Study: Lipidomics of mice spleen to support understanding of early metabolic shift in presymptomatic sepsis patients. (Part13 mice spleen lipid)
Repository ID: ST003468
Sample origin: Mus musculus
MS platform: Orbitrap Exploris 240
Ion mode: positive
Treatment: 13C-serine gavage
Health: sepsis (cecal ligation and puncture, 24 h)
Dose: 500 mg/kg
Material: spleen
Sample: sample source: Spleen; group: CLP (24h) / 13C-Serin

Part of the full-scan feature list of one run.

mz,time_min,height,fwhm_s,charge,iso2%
221.170,0.55,2.0e6,3,-,-
241.215,0.55,1.9e6,3,-,-
362.759,0.55,1.8e6,3,2,-
265.196,0.55,6.8e5,3,-,-
652.411,0.56,1.9e6,3,-,-
768.537,0.56,1.8e6,3,1,-
204.123,0.56,1.1e6,3,-,-
696.438,0.56,9.8e5,4,-,-
256.850,0.56,9.2e5,3,-,-
740.465,0.56,6.3e5,5,-,-
445.288,0.56,6.3e5,4,-,-
423.275,0.56,6.3e5,2,-,-
467.301,0.56,6.0e5,3,-,-
489.314,0.56,4.6e5,3,-,-
401.261,0.56,4.5e5,5,-,-
608.385,0.57,2.7e6,3,1,-
497.235,0.57,2.0e6,2,-,-
541.262,0.57,1.5e6,2,-,-
415.253,0.57,1.1e6,3,-,-
585.375,0.57,1.0e6,4,-,-
629.400,0.57,9.1e5,3,-,-
246.206,0.57,8.9e5,3,-,-
293.191,0.57,5.5e5,3,-,-
328.233,0.58,3.2e6,3,-,-
349.183,0.58,2.2e6,3,-,-
217.105,0.58,1.8e6,5,-,-
284.207,0.58,1.7e6,3,-,-
233.079,0.58,1.7e6,3,-,-
360.238,0.58,1.3e6,3,-,-
216.196,0.58,1.3e6,3,-,-
244.191,0.58,9.9e5,3,-,-
342.249,0.58,9.8e5,3,-,-
256.175,0.58,8.4e5,3,-,-
456.793,0.58,4.8e5,4,-,-
348.722,0.58,4.4e5,3,-,-
526.361,0.59,3.5e6,4,2,-
300.700,0.59,3.5e6,3,-,-
358.244,0.59,3.3e6,3,-,-
213.139,0.59,2.3e6,3,-,-
309.127,0.59,2.1e6,3,1,-
244.227,0.59,1.9e6,3,-,-
372.259,0.59,1.6e6,4,-,-
402.270,0.59,1.5e6,3,-,-
342.212,0.59,1.5e6,2,-,-
351.243,0.59,1.4e6,5,3,-
314.217,0.59,1.3e6,3,-,-
386.239,0.59,1.3e6,3,-,-
446.296,0.59,1.0e6,3,-,-
297.191,0.59,9.4e5,2,-,-
416.285,0.59,8.9e5,3,-,-
330.227,0.59,8.8e5,3,-,-
258.206,0.59,8.0e5,3,-,-
555.364,0.59,7.7e5,3,-,-
467.348,0.59,6.0e5,5,-,-
430.263,0.59,5.8e5,3,-,-
504.348,0.59,5.6e5,5,2,-
460.311,0.59,5.5e5,5,-,-
490.321,0.59,5.5e5,3,-,-
474.290,0.59,5.1e5,4,-,-
534.347,0.59,4.7e5,5,-,-
518.317,0.59,3.9e5,3,-,-
460.255,0.60,2.5e6,3,1,-
416.228,0.60,1.7e6,3,1,-
248.222,0.60,1.5e6,3,-,-
325.222,0.60,1.4e6,3,-,-
356.228,0.60,1.4e6,3,-,-
514.357,0.60,1.2e6,2,-,-
474.270,0.60,9.7e5,3,-,-
434.780,0.60,9.6e5,3,-,-
400.254,0.60,8.9e5,3,-,-
279.116,0.60,4.1e5,6,-,-
414.269,0.60,3.8e5,3,-,-
605.893,0.60,3.7e5,3,-,-
882.569,0.62,2.9e6,3,-,-
574.286,0.62,2.1e6,3,1,-
419.775,0.62,1.3e6,3,-,-
347.204,0.62,1.2e6,3,-,-
383.264,0.62,8.4e5,5,-,-
576.368,0.62,6.2e5,3,-,-
294.861,0.62,5.1e5,4,-,-
227.450,0.62,4.5e5,6,-,-
228.232,0.62,4.4e5,3,-,-
358.259,0.63,2.0e6,3,-,-
471.307,0.63,1.3e6,3,-,-
796.531,0.63,1.2e6,2,-,-
414.337,0.63,7.9e5,2,-,-
743.433,0.63,6.8e5,5,-,-
367.169,0.63,5.3e5,3,-,-
241.094,0.63,3.9e5,4,-,-
512.415,0.63,2.8e5,7,-,-
327.067,0.64,2.1e6,3,-,-
236.024,0.64,1.6e6,5,-,-
329.064,0.64,1.4e6,4,-,-
1165.747,0.64,8.6e5,2,-,-
316.237,0.64,6.7e5,5,-,-
203.118,0.64,6.2e5,4,-,-
226.081,0.64,4.2e5,3,-,-
368.273,0.64,3.6e5,4,-,-
667.950,0.65,1.6e6,7,2,-
445.970,0.65,1.0e6,6,-,-
224.084,0.65,8.6e5,4,-,-
282.996,0.65,5.9e5,4,-,-
491.796,0.65,5.2e5,2,-,-
247.144,0.65,4.8e5,3,-,-
298.216,0.65,4.7e5,4,-,-
415.065,0.65,3.8e5,3,-,-
469.162,0.65,3.1e5,5,-,-
219.174,0.66,3.3e6,5,1,-
292.263,0.66,2.8e6,5,1,-
384.296,0.66,1.5e6,5,1,-
309.227,0.66,1.2e6,5,-,-
251.185,0.66,6.3e5,5,-,-
369.096,0.66,5.2e5,2,-,-
235.090,0.66,4.7e5,5,-,-
207.159,0.66,4.7e5,4,-,-
430.961,0.66,4.4e5,5,-,-
570.825,0.66,3.6e5,3,-,-
365.291,0.66,3.3e5,5,-,-
273.167,0.66,3.2e5,4,-,-
288.180,0.66,3.1e5,4,-,-
214.180,0.66,2.8e5,3,-,-
367.269,0.67,2.2e6,5,-,-
442.337,0.67,1.2e6,6,1,-
219.102,0.67,6.8e5,5,-,-
367.098,0.67,6.8e5,3,-,-
226.180,0.67,5.9e5,5,-,-
300.181,0.67,5.4e5,4,-,-
266.152,0.67,5.0e5,5,-,-
540.859,0.67,4.3e5,3,-,-
702.953,0.67,3.7e5,3,-,-
334.479,0.67,3.0e5,4,-,-
438.417,0.67,2.9e5,5,-,-
344.207,0.68,2.6e6,6,1,-
357.215,0.68,1.9e6,7,2,-
725.468,0.68,1.6e6,10,2,-
483.647,0.68,1.4e6,3,3,-
401.068,0.68,8.5e5,3,-,-
215.083,0.68,5.6e5,5,-,-
698.390,0.68,3.9e5,4,-,-
429.191,0.68,3.7e5,4,-,-
276.056,0.68,3.6e5,3,-,-
399.070,0.69,1.8e6,3,-,-
445.057,0.69,4.4e5,3,-,-
712.412,0.69,3.2e5,3,-,-
220.214,0.69,3.1e5,4,-,-
633.385,0.69,2.9e5,3,-,-
439.101,0.70,2.1e6,4,-,-
228.196,0.70,1.9e6,5,-,-
441.099,0.70,1.1e6,3,-,-
250.178,0.70,9.0e5,5,-,-
997.605,0.70,4.8e5,3,-,-
299.062,0.71,8.2e5,3,-,-
249.105,0.71,4.5e5,3,-,-
399.252,0.71,3.3e5,2,-,-
498.804,0.72,2.0e6,8,2,-
308.028,0.72,1.4e6,5,-,-
206.077,0.72,1.1e6,5,-,-
627.385,0.72,1.1e6,8,-,-
310.026,0.72,1.0e6,3,-,-
587.312,0.73,2.9e6,3,-,-
477.380,0.73,2.0e6,4,-,-
463.364,0.73,1.1e6,5,-,-
297.105,0.73,1.1e6,4,-,-
486.266,0.73,1.0e6,5,-,-
421.318,0.73,9.5e5,3,-,-
446.254,0.75,3.0e6,5,1,-
473.264,0.75,2.6e6,5,-,-
652.304,0.75,2.5e6,4,1,63
547.280,0.75,2.2e6,3,-,-
851.398,0.75,2.1e6,3,1,-
483.248,0.75,1.3e6,4,-,-
297.133,0.76,1.8e6,4,-,-
277.107,0.76,1.6e6,4,-,-
910.492,0.76,1.3e6,3,-,-
325.026,0.76,1.3e6,4,-,-
341.089,0.76,1.2e6,4,-,-
279.123,0.76,1.1e6,5,-,-
227.448,0.76,1.0e6,3,-,-
335.141,0.76,8.8e5,3,-,-
472.290,0.76,8.5e5,5,-,-
289.191,0.76,7.9e5,5,-,-
223.064,0.77,2.8e6,5,-,-
516.296,0.77,1.1e6,3,-,-
708.323,0.77,1.1e6,4,-,-
515.300,0.77,9.6e5,4,-,-
500.302,0.77,7.3e5,5,-,-
431.206,0.77,7.1e5,6,-,-
208.072,0.78,1.8e6,3,-,-
664.323,0.78,1.6e6,3,-,-
585.338,0.78,1.2e6,4,-,-
277.083,0.78,9.7e5,3,-,-
263.129,0.78,9.1e5,2,-,-
724.966,0.79,1.7e6,11,1,-
514.297,0.79,1.5e6,6,-,-
640.393,0.79,1.2e6,10,2,-
367.104,0.79,1.1e6,4,-,-
530.311,0.79,1.0e6,3,-,-
458.290,0.79,1.0e6,3,1,-
996.600,0.79,9.4e5,9,-,-
602.333,0.79,6.9e5,3,-,-
385.201,0.79,5.6e5,3,-,-
274.274,0.79,5.2e5,3,-,-
295.101,0.80,7.9e5,4,-,-
357.023,0.80,6.4e5,3,-,-
377.166,0.80,6.2e5,3,-,-
345.161,0.80,6.1e5,3,-,-
269.175,0.80,6.0e5,3,-,-
457.222,0.80,3.5e5,3,-,-
281.111,0.81,1.4e6,7,1,-
540.362,0.81,6.5e5,10,-,-
429.227,0.81,4.5e5,3,-,-
487.180,0.81,4.4e5,3,-,-
544.274,0.81,3.5e5,3,-,-
217.079,0.81,3.4e5,2,-,-
560.269,0.81,3.0e5,3,-,-
317.130,0.82,2.0e6,3,1,-
362.188,0.82,1.0e6,3,-,-
471.185,0.82,8.5e5,4,1,-
219.712,0.82,4.4e5,7,-,-
418.250,0.82,3.4e5,4,-,-
436.149,0.82,2.9e5,3,1,-
355.070,0.83,1.2e6,5,1,23
209.154,0.83,4.5e5,4,-,-
376.204,0.83,4.0e5,3,-,-
471.340,0.84,3.3e5,4,2,-
755.469,0.84,2.8e5,4,-,-
472.306,0.85,9.0e5,3,1,-
335.132,0.85,5.3e5,5,1,-
253.180,0.85,4.6e5,3,-,-
399.217,0.85,4.0e5,6,1,-
449.327,0.85,3.0e5,4,2,-
288.290,0.86,2.6e6,6,1,-
452.322,0.86,6.8e5,3,1,25
307.032,0.86,6.4e5,3,-,-
836.594,0.86,4.1e5,5,1,-
309.030,0.86,2.8e5,3,-,-
470.290,0.88,3.7e6,3,1,-
397.201,0.88,1.0e6,3,1,-
371.198,0.88,9.4e5,3,1,-
414.228,0.88,8.0e5,3,1,-
792.568,0.88,7.6e5,5,1,11
533.285,0.88,6.8e5,5,1,-
460.197,0.88,5.3e5,3,1,-
444.289,0.88,4.6e5,3,1,-
283.126,0.88,4.3e5,5,-,-
304.300,0.88,3.9e5,5,1,-
477.223,0.88,3.8e5,5,-,-
442.258,0.88,3.0e5,3,-,-
297.082,0.89,1.7e6,3,-,-
331.217,0.89,1.3e6,4,1,-
748.542,0.89,1.2e6,5,1,12
567.364,0.89,9.8e5,4,1,-
225.043,0.89,9.3e5,3,-,-
339.153,0.89,7.1e5,7,1,-
224.062,0.89,6.8e5,4,1,-
225.061,0.89,6.5e5,3,-,-
337.075,0.89,6.0e5,4,1,18
281.051,0.89,3.7e5,5,1,-
298.082,0.89,3.6e5,3,-,-
422.225,0.89,3.3e5,3,-,-
399.045,0.89,3.0e5,3,-,-
427.314,0.89,2.9e5,5,-,-
434.032,0.89,2.8e5,7,-,-
506.267,0.90,3.5e6,3,1,32
433.178,0.90,2.7e6,3,1,31
704.516,0.90,1.7e6,5,1,10
578.039,0.90,8.9e5,9,3,-
478.236,0.90,7.5e5,3,-,-
516.332,0.90,7.3e5,4,1,-
450.204,0.90,6.3e5,3,1,-
867.057,0.90,5.8e5,10,2,-
530.348,0.90,4.4e5,4,1,-
430.259,0.90,3.0e5,3,1,-
251.128,0.90,2.9e5,3,-,-
428.280,0.90,2.8e5,3,-,-
660.489,0.91,2.1e6,5,1,9
265.079,0.91,4.6e5,4,1,-
616.463,0.92,2.7e6,5,1,8
500.361,0.92,3.2e5,5,2,-
572.437,0.93,2.8e6,5,1,7
440.337,0.93,3.4e5,4,1,-
350.173,0.94,6.4e5,3,1,29
478.348,0.94,3.9e5,5,2,-
468.389,0.94,3.5e5,7,1,-
528.411,0.95,2.9e6,5,1,6
310.235,0.95,1.1e6,4,1,-
384.192,0.95,4.8e5,6,1,-
456.335,0.95,4.3e5,5,2,-
329.172,0.95,3.9e5,3,-,-
894.636,0.95,3.2e5,5,1,-
484.384,0.96,2.6e6,5,1,5
850.609,0.96,5.8e5,5,1,17
434.322,0.96,4.6e5,5,2,-
514.358,0.96,3.1e5,5,2,-
806.584,0.97,9.4e5,5,1,13
492.345,0.97,3.8e5,5,2,-
282.905,0.97,2.9e5,37,-,-
412.309,0.97,2.8e5,5,2,-
440.358,0.98,2.4e6,5,1,4
302.305,0.98,1.9e6,4,1,-
762.557,0.98,1.6e6,5,1,11
244.227,0.98,7.9e5,3,-,-
470.332,0.98,5.5e5,4,2,-
922.630,0.98,3.5e5,4,1,-
503.114,0.99,7.5e5,5,1,-
878.604,0.99,6.7e5,3,1,15
448.319,0.99,5.1e5,3,2,-
718.531,1.01,2.1e6,5,1,10
396.332,1.01,1.6e6,8,1,-
834.578,1.01,1.3e6,4,1,14
442.295,1.01,1.3e6,3,1,-
369.206,1.01,5.8e5,4,1,-
379.306,1.01,4.9e5,8,1,-
372.311,1.01,4.8e5,5,1,-
674.505,1.02,2.8e6,5,1,7
494.324,1.02,1.4e6,6,1,-
305.168,1.02,4.0e5,4,-,-
620.358,1.02,3.9e5,3,-,-
351.243,1.02,2.7e5,4,1,-
790.552,1.03,2.2e6,4,1,13
633.351,1.03,5.9e5,4,1,40
299.222,1.03,4.5e5,4,1,-
352.306,1.03,4.4e5,9,1,-
285.161,1.03,4.1e5,3,-,-
425.775,1.03,3.9e5,6,-,-
344.280,1.03,3.3e5,3,-,-
229.099,1.03,2.9e5,3,-,-
353.230,1.03,2.9e5,3,-,-
321.203,1.03,2.8e5,3,-,-
746.526,1.04,3.7e6,4,1,11
630.479,1.04,3.2e6,5,1,9
355.203,1.04,2.1e6,3,1,-
850.542,1.04,8.1e5,8,1,21
416.337,1.04,6.1e5,4,1,-
430.405,1.04,3.6e5,3,-,-
596.335,1.04,2.8e5,3,-,-
526.293,1.05,3.7e6,4,1,7
586.453,1.05,3.2e6,5,1,8
428.292,1.05,9.6e5,4,-,-
781.982,1.05,7.4e5,12,2,-
277.216,1.05,6.3e5,5,-,-
521.657,1.05,4.4e5,12,3,-
566.322,1.05,3.9e5,5,-,-
515.261,1.05,3.2e5,3,-,-
542.426,1.07,3.7e6,5,1,6
203.086,1.07,7.1e5,5,-,-
420.154,1.07,5.3e5,5,1,-
316.248,1.07,3.7e5,4,-,-
549.044,1.07,3.4e5,4,-,-
820.599,1.07,3.3e5,6,1,-
441.329,1.07,3.2e5,5,-,-
485.356,1.07,3.0e5,6,-,-
338.230,1.07,2.8e5,3,-,-
202.078,1.08,3.4e6,5,1,-
227.022,1.08,2.5e6,3,-,-
248.059,1.08,2.2e6,3,-,-
554.288,1.08,2.1e6,3,-,-
570.356,1.08,1.6e6,4,1,-
282.050,1.08,1.6e6,3,-,-
207.032,1.08,1.2e6,3,-,-
283.047,1.08,9.9e5,3,-,-
406.138,1.08,8.6e5,3,1,16
226.042,1.08,8.4e5,4,-,-
448.185,1.08,8.3e5,4,1,25
322.078,1.08,7.7e5,3,1,-
273.112,1.08,7.4e5,4,-,-
227.040,1.08,7.3e5,3,-,-
341.109,1.08,7.3e5,3,-,-
229.001,1.08,6.9e5,3,-,-
250.038,1.08,6.1e5,4,-,-
283.030,1.08,5.2e5,4,-,-
393.107,1.08,4.4e5,3,-,-
267.036,1.08,4.1e5,3,-,-
228.022,1.08,4.1e5,3,-,-
375.096,1.08,3.6e5,3,-,-
473.065,1.08,3.4e5,3,-,-
672.434,1.08,3.2e5,8,3,-
462.321,1.08,3.0e5,5,-,-
455.101,1.08,3.0e5,4,-,-
498.400,1.09,3.7e6,5,1,6
448.342,1.09,2.6e6,4,1,-
403.248,1.09,1.6e6,5,1,-
572.335,1.09,1.1e6,4,1,-
776.573,1.09,7.5e5,5,1,-
448.306,1.09,7.3e5,5,1,-
233.190,1.09,5.5e5,3,-,-
441.204,1.09,4.5e5,3,-,-
443.237,1.09,4.1e5,3,-,-
478.177,1.09,3.4e5,3,-,-
504.827,1.09,3.1e5,6,-,-
476.337,1.10,2.0e6,5,1,-
620.359,1.10,1.2e6,3,1,-
335.279,1.10,1.2e6,3,-,-
564.296,1.10,1.0e6,5,1,-
425.230,1.10,6.1e5,5,-,-
592.327,1.10,4.9e5,3,-,-
593.331,1.10,3.1e5,3,-,-
454.374,1.11,3.2e6,5,1,-
316.321,1.11,1.3e6,4,1,-
353.188,1.11,1.3e6,3,1,-
